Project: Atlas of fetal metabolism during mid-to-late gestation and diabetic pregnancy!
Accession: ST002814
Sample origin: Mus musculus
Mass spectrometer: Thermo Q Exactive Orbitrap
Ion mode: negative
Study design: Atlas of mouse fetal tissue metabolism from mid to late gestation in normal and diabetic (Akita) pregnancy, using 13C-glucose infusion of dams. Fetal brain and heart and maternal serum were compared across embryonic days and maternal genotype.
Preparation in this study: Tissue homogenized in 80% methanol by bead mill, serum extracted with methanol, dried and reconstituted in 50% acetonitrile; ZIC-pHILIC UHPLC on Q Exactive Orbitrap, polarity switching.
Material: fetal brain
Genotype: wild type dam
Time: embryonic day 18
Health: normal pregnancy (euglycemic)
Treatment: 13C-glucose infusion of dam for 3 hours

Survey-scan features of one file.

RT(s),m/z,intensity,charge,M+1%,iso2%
743,301.913,6.3e4,-,-,-
743,501.016,4.3e4,-,-,-
743,71.237,3.7e4,-,-,-
743,362.018,3.7e4,-,-,-
743,417.992,3.2e4,-,-,-
743,302.186,3.1e4,-,-,-
743,301.996,2.9e4,-,-,-
743,360.042,2.8e4,-,-,-
743,302.110,2.7e4,-,-,-
743,346.058,2.6e4,-,-,-
743,107.521,2.6e4,-,-,-
743,116.034,2.5e4,-,-,-
743,874.199,2.5e4,-,-,-
743,138.033,2.3e4,-,-,-
743,441.983,1.6e4,-,-,-
743,261.149,1.4e4,-,-,-
743,708.065,1.2e4,-,-,-
746,320.004,1.0e5,-,-,-
746,320.031,5.5e4,-,-,-
746,380.001,3.7e4,-,-,-
746,535.995,3.2e4,-,-,-
746,478.004,2.2e4,-,-,-
746,783.068,2.1e4,-,-,-
746,359.021,1.9e4,-,-,-
746,294.993,1.9e4,-,-,-
746,126.030,1.9e4,-,-,-
746,159.065,1.8e4,-,-,-
746,328.047,1.3e4,-,-,-
746,237.091,1.3e4,-,-,-
746,185.154,1.2e4,-,-,-
749,815.243,7.2e4,1,45,-
749,364.013,6.6e4,1,29,-
749,837.223,5.6e4,-,-,-
749,386.007,4.9e4,-,-,-
749,379.989,3.8e4,-,-,-
749,89.041,2.0e4,-,-,-
749,230.985,1.5e4,-,-,-
749,172.024,1.5e4,-,-,-
749,113.059,1.4e4,-,-,-
749,236.173,1.3e4,-,-,-
